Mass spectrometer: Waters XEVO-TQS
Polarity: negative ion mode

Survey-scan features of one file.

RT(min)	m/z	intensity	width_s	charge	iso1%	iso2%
0.17	61.507	2.8e6	14	-	-	-
0.24	96.730	2.0e6	14	-	-	-
0.24	62.339	9.2e5	37	-	-	-
0.24	113.061	9.1e5	20	-	-	-
0.24	297.354	9.0e5	10	-	-	-
0.24	96.666	8.2e5	14	-	-	-
0.27	346.977	6.4e6	14	-	-	-
0.27	96.474	6.5e5	20	-	-	-
0.31	190.739	1.2e6	18	-	-	-
0.31	190.483	9.0e5	18	-	-	-
0.31	112.997	8.4e5	14	-	-	-
0.31	190.611	5.9e5	18	-	-	-
0.37	325.463	2.7e6	8	-	-	-
0.37	296.713	1.5e6	12	-	-	-
0.37	325.591	1.3e6	31	-	-	-
0.37	312.145	6.9e5	14	-	-	-
0.41	296.970	1.1e6	14	-	-	-
0.44	95.001	2.4e6	8	-	-	-
0.44	95.193	1.8e6	14	-	-	-
0.44	310.864	1.3e6	16	-	-	-
0.44	282.947	1.3e6	16	-	-	-
0.48	311.120	1.7e6	12	-	-	-
0.48	95.257	1.6e6	20	-	-	-
0.48	310.672	1.2e6	6	-	-	-
0.48	172.552	1.2e6	12	-	-	-
0.48	95.321	1.1e6	16	-	-	-
0.51	61.186	1.1e6	35	-	-	-
0.51	256.566	8.5e5	22	-	-	-
0.54	190.995	2.4e6	10	-	-	-
0.54	325.079	1.7e6	18	-	-	-
0.54	338.973	1.4e6	12	-	-	-
0.54	311.248	1.4e6	39	-	-	-
0.54	78.798	9.2e5	8	-	-	-
0.54	190.803	7.6e5	31	-	-	-
0.54	297.290	5.8e5	31	-	-	-
0.54	234.859	5.8e5	14	-	-	-
0.58	146.681	3.0e6	10	-	-	-
0.58	97.114	9.0e5	29	-	-	-
0.58	283.459	6.1e5	35	-	-	-
0.58	112.868	5.2e5	29	-	-	-
0.58	282.883	4.3e5	14	-	-	-
0.61	310.736	1.4e6	12	-	-	-
0.61	311.440	1.4e6	29	-	-	-
0.61	117.031	9.0e5	20	-	-	-
0.61	96.986	8.6e5	18	-	-	-
0.61	168.582	5.7e5	16	-	-	-
0.65	194.837	1.5e6	18	-	-	-
0.65	191.187	8.7e5	49	-	-	-
0.65	801.533	7.6e5	16	-	-	-
0.65	283.075	5.6e5	31	-	-	-
0.68	78.862	9.7e5	10	-	-	-
0.68	338.845	7.8e5	41	-	-	-
0.68	116.967	7.5e5	27	-	-	-
0.71	195.093	1.2e6	24	-	-	-
0.71	296.777	8.6e5	24	-	-	-
0.71	338.717	7.5e5	37	-	-	-
0.71	78.606	7.4e5	27	-	-	-
0.71	172.745	6.4e5	14	-	-	-
0.71	326.359	5.4e5	16	-	-	-
0.75	339.165	1.6e6	20	-	-	-
0.75	190.739	9.7e5	20	-	-	-
0.78	78.990	1.1e6	12	-	-	-
0.78	173.129	8.4e5	61	-	-	-
0.78	194.517	7.7e5	18	-	-	-
0.82	195.029	1.3e6	20	-	-	-
0.82	339.613	1.1e6	12	-	-	-
0.82	283.139	5.5e5	18	-	-	-
0.85	172.873	1.1e6	16	-	-	-
0.85	173.001	8.9e5	31	-	-	-
0.88	618.950	1.2e6	22	-	-	-
0.88	313.874	1.1e6	10	-	-	-
0.88	325.783	1.0e6	16	-	-	-
0.88	191.123	5.9e5	10	-	-	-
0.92	97.050	1.1e6	33	-	-	-
0.92	172.809	1.0e6	22	-	-	-
0.95	312.145	1.1e6	12	-	-	-
0.95	194.645	1.0e6	47	-	-	-
0.95	218.978	9.1e5	20	-	-	-
0.95	339.549	7.5e5	29	-	-	-
0.95	78.798	5.6e5	22	-	-	-
0.99	310.928	2.2e6	8	-	-	-
0.99	62.275	1.8e6	10	-	-	-
1.02	324.887	1.7e6	12	-	-	-
1.02	296.970	9.3e5	16	-	-	-
1.05	60.994	2.1e6	12	-	-	-
1.05	61.251	1.0e6	31	-	-	-
1.05	194.773	7.2e5	22	-	-	-
1.09	194.965	1.1e6	43	-	-	-
1.09	326.039	5.3e5	33	-	-	-
1.09	393.204	5.0e5	27	-	-	-
1.12	297.098	1.0e6	10	-	-	-
1.12	283.203	9.8e5	20	-	-	-
1.12	94.425	9.0e5	18	-	-	-
1.12	172.552	8.9e5	20	-	-	-
1.12	60.482	8.0e5	16	-	-	-
1.12	219.298	6.1e5	18	-	-	-
1.12	96.666	5.4e5	27	-	-	-
1.16	339.293	1.6e6	24	-	-	-
1.16	233.194	1.4e6	16	-	-	-
1.16	96.986	9.4e5	29	-	-	-
1.19	748.910	1.0e6	14	-	-	-
1.19	190.803	9.3e5	16	-	-	-
1.22	310.672	8.2e5	35	-	-	-
1.22	232.745	5.0e5	12	-	-	-
1.26	172.937	9.3e5	35	-	-	-
1.26	112.997	6.3e5	8	-	-	-
1.29	95.321	1.0e6	29	-	-	-
1.29	339.485	8.3e5	22	-	-	-
1.33	310.736	1.1e6	35	-	-	-
1.33	169.094	1.0e6	41	-	-	-
1.33	655.186	7.8e5	16	-	-	-
1.33	168.774	6.4e5	18	-	-	-
1.36	325.079	2.5e6	12	-	-	-
1.36	297.034	1.2e6	24	-	-	-
1.36	62.339	1.0e6	22	-	-	-
1.36	96.730	8.6e5	65	-	-	-
1.36	255.157	8.5e5	12	-	-	-
1.36	116.903	7.0e5	51	-	-	-
1.39	172.680	8.3e5	22	-	-	-
1.43	96.922	1.3e6	20	-	-	-
1.43	740.139	1.0e6	14	-	-	-
1.43	339.229	9.0e5	10	-	-	-
1.43	283.203	6.5e5	12	-	-	-
1.46	190.675	1.1e6	35	-	-	-
1.46	194.837	8.6e5	35	-	-	-
1.46	233.002	8.6e5	20	-	-	-
1.46	799.356	8.0e5	14	-	-	-
1.50	147.130	2.6e6	12	-	-	-
1.50	60.866	1.3e6	33	-	-	-
1.53	325.591	1.2e6	14	-	-	-
1.53	169.287	9.7e5	12	-	-	-
1.53	61.379	9.7e5	10	-	-	-
1.56	224.741	7.5e5	10	-	-	-
1.60	225.254	1.2e6	12	-	-	-
1.63	147.706	2.1e6	24	-	-	-
1.63	60.610	1.3e6	35	-	-	-
1.63	224.805	1.3e6	31	-	-	-
1.63	312.401	1.0e6	12	-	-	-
1.63	339.101	1.0e6	49	-	-	-
1.67	148.154	2.5e6	10	-	-	-
1.67	147.962	2.3e6	12	-	-	-
1.67	147.450	1.4e6	24	-	-	-
1.67	228.903	1.4e6	29	-	-	-
1.67	162.435	1.3e6	14	-	-	-
1.67	670.807	7.2e5	14	-	-	-
1.70	227.687	7.6e6	18	-	-	-
1.70	227.623	6.7e6	14	-	-	-
1.70	228.071	6.6e6	20	-	-	-
1.70	227.751	5.7e6	18	-	-	-
1.70	227.943	5.7e6	18	-	-	-
1.70	228.135	5.6e6	22	-	-	-
1.70	227.879	5.4e6	16	-	-	-
1.70	228.327	4.4e6	22	-	-	-
1.70	148.026	3.1e6	31	-	-	-
1.70	148.218	2.6e6	18	-	-	-
1.70	227.431	2.4e6	16	-	-	-
1.70	311.312	1.7e6	16	-	-	-
1.70	228.455	1.1e6	31	-	-	-
1.70	338.781	1.1e6	14	-	-	-
1.70	229.992	9.2e5	18	-	-	-
1.70	229.288	8.9e5	20	-	-	-
1.70	339.357	8.8e5	35	-	-	-
1.73	227.815	6.9e6	29	-	-	-
1.73	228.007	5.8e6	20	-	-	-
1.73	228.199	5.3e6	22	-	-	-
1.73	227.559	4.9e6	10	-	-	-
1.73	228.263	4.6e6	22	-	-	-
1.73	228.391	3.2e6	8	-	-	-
1.73	147.898	2.9e6	14	-	-	-
1.73	227.495	2.5e6	37	-	-	-
1.73	147.770	2.5e6	14	-	-	-
1.73	229.864	1.6e6	16	-	-	-
1.73	148.282	1.2e6	29	-	-	-
1.73	168.518	1.2e6	27	-	-	-
1.73	60.546	8.3e5	90	-	-	-
1.77	94.937	2.1e6	35	-	-	-
1.77	325.527	1.8e6	33	-	-	-
1.77	172.873	1.3e6	18	-	-	-
1.77	147.578	1.3e6	41	-	-	-
1.77	228.775	1.2e6	16	-	-	-
1.77	230.120	1.2e6	20	-	-	-
1.77	297.034	1.0e6	35	-	-	-
1.77	224.997	7.6e5	29	-	-	-
1.77	228.839	7.6e5	22	-	-	-
1.80	148.090	3.1e6	29	-	-	-
1.80	147.834	2.0e6	31	-	-	-
1.80	229.928	1.9e6	20	-	-	-
1.80	230.056	1.4e6	12	-	-	-
1.80	147.642	1.3e6	37	-	-	-
1.80	229.608	1.2e6	10	-	-	-
1.80	324.630	1.2e6	37	-	-	-
1.80	255.093	1.1e6	47	-	-	-
1.80	364.712	6.9e5	12	-	-	-
1.84	61.058	2.1e6	16	-	-	-
1.84	230.248	1.1e6	24	-	-	-
1.84	229.800	9.9e5	24	-	-	-
1.84	778.166	9.6e5	16	-	-	-
1.84	255.157	7.2e5	10	-	-	-
1.87	232.938	1.4e6	16	-	-	-
1.90	325.335	2.8e6	8	-	-	-
1.90	310.864	2.3e6	20	-	-	-
1.90	311.120	2.0e6	35	-	-	-
1.90	190.931	1.2e6	29	-	-	-
1.90	224.869	9.9e5	27	-	-	-
1.94	325.143	3.3e6	14	-	-	-
1.94	207.260	1.6e6	16	-	-	-
1.94	206.876	1.4e6	22	-	-	-
1.94	134.642	9.1e5	24	-	-	-
1.97	206.812	2.9e6	12	-	-	-
1.97	206.684	2.6e6	10	-	-	-
1.97	172.809	2.4e6	10	-	-	-
1.97	169.094	2.4e6	10	-	-	-
1.97	207.004	2.1e6	20	-	-	-
1.97	206.619	2.0e6	16	-	-	-
1.97	207.068	2.0e6	27	-	-	-
1.97	207.196	1.8e6	14	-	-	-
1.97	206.748	1.5e6	29	-	-	-
1.97	132.657	1.5e6	20	-	-	-
1.97	296.841	1.4e6	8	-	-	-
1.97	339.037	1.4e6	59	-	-	-
1.97	208.220	1.1e6	12	-	-	-
1.97	179.020	7.6e5	18	-	-	-
1.97	94.425	6.6e5	14	-	-	-
2.01	325.015	2.1e6	94	-	-	-
2.01	207.324	2.0e6	10	-	-	-
2.01	206.940	1.6e6	22	-	-	-
2.01	218.914	1.2e6	24	-	-	-
2.01	228.711	9.7e5	27	-	-	-
2.04	95.257	2.5e6	12	-	-	-
2.04	61.122	2.2e6	12	-	-	-
2.04	168.582	1.8e6	12	-	-	-
2.04	207.132	1.6e6	10	-	-	-
2.04	296.970	1.6e6	29	-	-	-
2.04	338.973	1.4e6	16	-	-	-
2.04	134.770	1.4e6	39	-	-	-
2.04	206.555	1.2e6	20	-	-	-
2.07	168.454	2.3e6	22	-	-	-
2.07	95.321	9.8e5	35	-	-	-
2.11	168.966	1.7e6	39	-	-	-
2.11	134.962	1.4e6	39	-	-	-
2.11	172.616	1.3e6	10	-	-	-
2.11	190.995	1.2e6	31	-	-	-
2.11	169.351	9.1e5	22	-	-	-
2.11	296.906	7.6e5	29	-	-	-
2.11	326.936	6.8e5	12	-	-	-
2.14	169.158	3.3e6	20	-	-	-
2.14	255.349	1.1e6	12	-	-	-
2.14	283.011	8.2e5	39	-	-	-
2.18	213.087	1.6e6	27	-	-	-
2.18	228.455	1.2e6	16	-	-	-
2.18	663.572	1.1e6	18	-	-	-
2.18	710.755	8.4e5	22	-	-	-
2.18	218.978	8.0e5	14	-	-	-
2.21	95.193	2.7e6	22	-	-	-
2.21	135.090	1.8e6	24	-	-	-
2.21	146.361	1.2e6	20	-	-	-
2.21	135.795	1.1e6	24	-	-	-
2.21	169.287	1.0e6	14	-	-	-
2.21	134.514	9.7e5	18	-	-	-
2.21	172.552	9.4e5	29	-	-	-
2.21	133.169	9.1e5	14	-	-	-
2.24	147.258	2.4e6	12	-	-	-
2.24	168.710	2.2e6	33	-	-	-
2.24	132.913	1.1e6	35	-	-	-
2.28	324.759	1.8e6	47	-	-	-
2.28	339.421	7.1e5	16	-	-	-
2.31	338.845	1.7e6	33	-	-	-
2.31	168.646	1.6e6	47	-	-	-
2.31	135.923	1.2e6	61	-	-	-
2.31	228.967	1.1e6	22	-	-	-
2.31	179.084	1.1e6	10	-	-	-
2.31	178.700	7.2e5	16	-	-	-
2.34	514.211	5.1e6	12	-	-	-
2.34	514.083	5.0e6	12	-	-	-
2.34	514.147	4.9e6	12	-	-	-
2.34	514.275	4.9e6	16	-	-	-
2.34	514.467	4.2e6	8	-	-	-
2.34	514.531	3.5e6	8	-	-	-
2.34	514.019	2.3e6	12	-	-	-
2.34	310.800	1.6e6	18	-	-	-
2.34	132.849	1.5e6	18	-	-	-
2.34	134.578	1.4e6	35	-	-	-
2.34	133.041	1.2e6	33	-	-	-
2.34	61.251	9.0e5	49	-	-	-
2.34	61.186	6.2e5	14	-	-	-
2.38	62.339	2.0e6	18	-	-	-
2.38	134.706	2.0e6	14	-	-	-
2.38	169.222	1.8e6	31	-	-	-
2.38	126.637	1.5e6	24	-	-	-
2.38	135.603	1.2e6	20	-	-	-
2.38	297.162	1.2e6	41	-	-	-
2.38	147.962	1.1e6	20	-	-	-
2.38	60.738	9.1e5	37	-	-	-
2.38	60.610	8.2e5	10	-	-	-
2.41	60.674	1.6e6	14	-	-	-
2.41	297.354	1.2e6	31	-	-	-
2.41	224.869	1.2e6	20	-	-	-
2.41	311.440	1.0e6	16	-	-	-
2.41	232.809	9.3e5	33	-	-	-
2.45	132.721	1.6e6	27	-	-	-
2.45	207.004	1.5e6	14	-	-	-
2.45	134.834	1.3e6	16	-	-	-
2.45	172.809	1.2e6	18	-	-	-
2.45	233.130	1.2e6	31	-	-	-
2.45	134.962	1.0e6	29	-	-	-
2.48	168.838	1.7e6	22	-	-	-
2.48	212.767	1.6e6	31	-	-	-
2.48	135.667	1.1e6	61	-	-	-
2.48	136.243	8.3e5	24	-	-	-
2.48	162.819	8.3e5	24	-	-	-
2.51	60.930	1.7e6	65	-	-	-
2.51	362.984	9.9e5	20	-	-	-
2.51	133.873	9.1e5	22	-	-	-
2.51	180.621	8.0e5	20	-	-	-
2.55	172.745	1.5e6	41	-	-	-
2.55	172.937	1.4e6	24	-	-	-
2.55	218.658	1.2e6	22	-	-	-
2.55	219.042	9.8e5	18	-	-	-
2.55	649.168	9.5e5	16	-	-	-
2.58	168.774	2.7e6	16	-	-	-
2.58	218.914	1.1e6	14	-	-	-
2.58	338.909	7.7e5	22	-	-	-
2.58	123.819	7.3e5	10	-	-	-
2.62	324.887	2.3e6	14	-	-	-
2.62	218.786	9.3e5	20	-	-	-
2.65	147.706	1.6e6	14	-	-	-
2.65	206.684	1.2e6	14	-	-	-
2.65	224.677	1.2e6	24	-	-	-
2.65	135.987	1.1e6	61	-	-	-
2.65	339.037	9.1e5	12	-	-	-
2.65	233.002	7.8e5	12	-	-	-
2.68	60.546	1.2e6	43	-	-	-
2.68	219.106	9.4e5	31	-	-	-
2.68	134.770	9.4e5	18	-	-	-
2.72	283.459	1.1e6	20	-	-	-
2.72	224.549	1.0e6	35	-	-	-
2.72	134.450	5.9e5	18	-	-	-
2.75	311.248	1.4e6	16	-	-	-
2.75	136.115	1.2e6	16	-	-	-
2.75	136.051	1.1e6	43	-	-	-
2.75	296.841	1.0e6	14	-	-	-
2.79	218.978	1.3e6	18	-	-	-
2.79	324.630	8.3e5	29	-	-	-
2.82	310.992	2.3e6	29	-	-	-
2.82	227.046	7.8e5	18	-	-	-
2.82	362.663	6.0e5	16	-	-	-
2.85	60.802	1.6e6	45	-	-	-
2.85	173.257	1.4e6	27	-	-	-
2.85	403.128	7.7e5	20	-	-	-
2.89	297.034	1.9e6	10	-	-	-
2.89	96.858	1.3e6	29	-	-	-
2.89	311.120	1.3e6	18	-	-	-
2.89	190.867	1.2e6	20	-	-	-
2.92	169.030	3.2e6	10	-	-	-
2.92	62.339	1.2e6	24	-	-	-
2.92	224.741	8.3e5	20	-	-	-
2.99	60.866	1.8e6	14	-	-	-
2.99	60.674	1.4e6	16	-	-	-
2.99	61.122	1.4e6	55	-	-	-
2.99	311.440	1.1e6	29	-	-	-
3.02	94.873	2.4e6	18	-	-	-
3.02	224.869	6.9e5	20	-	-	-
3.06	224.933	2.0e6	6	-	-	-
3.06	325.527	1.4e6	18	-	-	-
3.06	296.906	1.2e6	35	-	-	-
3.06	228.327	1.2e6	16	-	-	-
3.06	297.226	1.2e6	33	-	-	-
3.06	163.139	9.4e5	16	-	-	-
3.06	283.267	8.9e5	43	-	-	-
3.06	254.965	7.0e5	14	-	-	-
3.09	60.738	2.4e6	22	-	-	-
3.09	162.499	1.0e6	12	-	-	-
3.13	310.928	1.9e6	14	-	-	-
3.13	135.795	1.5e6	59	-	-	-
3.13	219.170	9.0e5	20	-	-	-
3.16	168.582	1.9e6	35	-	-	-
3.16	126.829	1.3e6	24	-	-	-
3.16	785.977	1.0e6	18	-	-	-
3.16	190.995	9.1e5	27	-	-	-
3.16	190.547	6.4e5	12	-	-	-
3.19	126.957	9.3e5	8	-	-	-
3.23	61.379	1.3e6	20	-	-	-
3.23	96.922	1.2e6	14	-	-	-
3.23	136.051	9.9e5	29	-	-	-
3.26	173.193	1.7e6	20	-	-	-
3.26	311.056	1.7e6	86	-	-	-
3.26	95.321	1.3e6	27	-	-	-
3.26	173.065	1.3e6	47	-	-	-
3.30	135.923	1.7e6	29	-	-	-
3.30	60.930	1.6e6	18	-	-	-
3.30	297.098	1.4e6	77	-	-	-
3.30	94.425	1.1e6	53	-	-	-
3.30	146.361	1.1e6	31	-	-	-
3.33	324.695	1.6e6	51	-	-	-
3.33	218.786	1.1e6	22	-	-	-
3.33	446.666	8.6e5	22	-	-	-
3.36	94.809	2.1e6	53	-	-	-
3.36	126.701	1.6e6	14	-	-	-
3.40	172.809	1.3e6	73	-	-	-
3.40	297.162	1.1e6	27	-	-	-
